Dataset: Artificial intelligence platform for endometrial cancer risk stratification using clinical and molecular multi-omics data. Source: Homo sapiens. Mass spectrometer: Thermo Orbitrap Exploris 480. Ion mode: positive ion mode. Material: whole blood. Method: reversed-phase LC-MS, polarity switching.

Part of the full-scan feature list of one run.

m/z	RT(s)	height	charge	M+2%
216.196	365	6.8e6	1	-
198.185	365	3.8e6	1	-
181.159	365	2.0e6	-	-
163.148	365	1.7e6	-	-
223.133	365	1.2e6	-	-
190.126	365	1.1e6	-	-
317.150	365	8.4e5	-	-
318.173	365	6.9e5	-	-
263.126	365	4.9e5	-	-
277.105	366	2.6e6	1	-
387.145	366	2.3e6	1	-
237.112	366	1.8e6	-	-
311.269	366	1.2e6	-	-
335.200	366	1.1e6	-	-
255.123	366	8.0e5	-	-
212.020	366	6.7e6	1	8
195.102	366	3.4e6	1	-
404.172	366	1.0e6	-	-
426.154	366	6.6e5	-	-
194.009	366	5.1e5	-	-
135.080	366	4.7e5	-	-
621.232	367	2.0e6	-	-
560.306	368	9.7e5	1	-
291.028	368	5.2e5	-	-
565.262	368	1.8e6	1	-
601.265	369	4.5e6	1	-
267.123	369	2.3e6	1	-
623.247	369	1.4e6	1	-
471.176	369	1.3e6	-	-
486.233	369	8.0e5	-	-
430.295	369	6.9e5	-	-
491.189	369	6.2e5	-	-
303.134	369	6.1e5	-	-
213.146	369	4.9e5	-	-
414.300	370	1.1e6	-	-
648.335	370	6.3e5	-	-
315.134	370	5.6e6	1	-
347.222	370	9.3e5	1	-
563.246	370	9.2e5	-	-
464.301	370	5.2e5	-	-
86.097	371	5.7e6	-	-
301.118	371	2.4e6	-	-
329.211	371	4.8e5	-	-
358.258	372	9.7e5	1	-
499.064	372	7.2e5	-	-
309.107	372	6.8e5	-	-
317.150	372	6.8e5	-	-
274.184	372	4.9e5	-	-
259.001	373	1.0e6	-	-
236.162	373	6.9e5	-	-
181.086	373	6.3e5	-	-
167.070	373	6.2e5	-	-
295.152	373	6.0e5	-	-
439.121	374	8.5e5	-	-
462.267	374	5.5e5	-	-
568.244	374	5.4e5	-	-
607.252	374	2.3e6	1	-
340.248	374	9.7e5	-	-
86.097	376	6.0e6	-	-
100.112	376	1.7e6	-	-
704.264	376	5.1e5	-	-
412.284	378	1.5e6	1	-
257.175	378	6.8e5	-	-
86.096	379	6.3e6	-	-
76.076	379	2.7e6	-	-
72.081	379	2.6e6	-	-
338.230	379	1.3e6	-	-
267.123	379	1.1e6	-	-
732.547	379	6.0e5	-	-
279.157	379	5.7e5	-	-
688.521	379	5.7e5	-	-
644.494	379	5.6e5	-	-
223.169	380	7.6e5	-	-
439.193	380	6.7e5	-	-
466.197	380	6.3e5	-	-
192.138	380	5.5e5	-	-
665.245	380	6.1e6	1	10
296.256	380	3.8e6	1	-
687.227	380	2.4e6	1	-
84.081	380	2.4e6	-	-
318.300	380	2.2e6	1	-
256.264	380	1.2e6	-	-
647.235	380	1.2e6	1	-
484.303	380	6.7e5	-	-
206.117	380	5.6e5	-	-
149.023	380	4.7e5	-	-
631.240	381	6.6e6	1	-
288.155	381	4.4e6	1	-
163.148	381	2.7e6	-	-
181.159	381	2.5e6	-	-
81.070	381	1.8e6	-	-
286.238	381	1.8e6	1	-
208.169	381	1.8e6	-	-
173.133	381	1.4e6	-	-
209.154	381	9.5e5	-	-
245.175	381	9.4e5	-	-
268.227	381	9.3e5	-	-
282.147	381	8.5e5	-	-
223.133	381	7.8e5	-	-
91.054	381	6.4e5	-	-
138.128	381	5.8e5	-	-
227.164	381	5.8e5	-	-
474.951	381	5.7e5	-	-
232.137	381	5.5e5	-	-
124.112	381	5.3e5	-	-
93.070	381	5.2e5	-	-
443.145	381	5.1e5	-	-
75.055	382	3.3e6	-	-
95.086	382	1.8e6	-	-
653.221	382	1.4e6	1	-
83.086	382	9.0e5	-	-
100.076	382	6.6e5	-	-
121.101	382	5.0e5	-	-
289.293	382	3.9e6	1	-
256.191	382	3.2e6	-	-
211.169	382	1.9e6	-	-
193.159	382	1.9e6	-	-
175.148	382	1.8e6	-	-
293.163	382	1.2e6	-	-
109.101	382	1.0e6	-	-
238.180	382	9.6e5	-	-
229.180	382	9.2e5	-	-
616.369	382	7.4e5	-	-
298.238	382	7.0e5	-	-
119.126	383	3.3e6	-	-
135.084	383	1.6e6	-	-
539.282	383	8.3e5	-	-
388.226	383	8.0e5	-	-
480.213	383	6.1e5	-	-
529.262	384	1.1e6	1	-
423.169	384	6.8e5	-	-
247.178	384	6.8e5	-	-
340.248	384	2.1e6	1	-
225.196	384	6.6e5	-	-
320.183	385	2.4e6	1	-
298.201	385	2.3e6	1	-
342.165	385	1.0e6	-	-
212.237	385	5.5e5	-	-
601.265	386	1.8e6	1	-
640.369	386	5.9e5	-	-
214.253	386	3.3e6	1	-
623.247	386	7.5e5	-	-
102.123	386	5.2e5	-	-
430.295	388	2.0e6	1	-
149.023	388	1.7e6	-	-
135.084	388	1.7e6	-	-
245.078	388	5.6e5	-	-
448.305	388	4.9e5	-	-
200.237	388	3.7e6	1	-
597.234	388	2.2e6	1	-
488.298	388	1.4e6	1	-
412.284	388	1.1e6	1	-
415.152	388	1.0e6	-	-
459.178	388	9.9e5	-	-
177.055	388	5.2e5	-	-
237.149	389	3.2e6	1	-
186.222	389	1.6e6	-	-
310.272	389	1.2e6	-	-
243.207	389	1.0e6	-	-
314.142	389	1.0e6	-	-
265.189	389	7.8e5	-	-
282.075	389	5.2e5	-	-
316.284	389	5.1e5	-	-
330.264	390	2.1e6	1	-
255.159	390	8.4e5	-	-
72.081	390	2.7e6	-	-
279.093	390	7.5e5	-	-
633.255	391	1.7e6	1	-
353.230	391	5.9e5	-	-
107.967	392	9.2e5	-	-
681.240	392	5.9e5	-	-
244.264	393	5.6e6	1	-
272.259	393	1.6e6	1	-
254.248	394	9.3e5	-	-
123.117	394	5.3e5	-	-
366.264	394	1.6e6	1	-
211.169	394	1.4e6	-	-
360.274	394	1.2e6	1	-
454.293	394	1.1e6	1	-
235.133	394	8.3e5	-	-
607.308	394	7.1e5	-	-
217.122	394	6.9e5	-	-
297.107	394	6.3e5	-	-
229.180	394	6.2e5	-	-
574.242	394	5.7e5	-	-
276.199	394	4.8e5	-	-
193.159	395	1.5e6	-	-
175.148	395	1.5e6	-	-
384.274	395	1.4e6	1	-
430.316	395	1.0e6	-	-
95.086	395	9.7e5	-	-
275.125	395	7.0e5	-	-
109.101	395	5.5e5	-	-
231.113	395	4.7e5	-	-
432.310	396	5.8e6	1	-
494.285	396	4.0e6	1	-
339.268	396	2.3e6	1	-
450.321	396	1.5e6	-	-
303.218	396	1.3e6	-	-
489.245	396	1.2e6	-	-
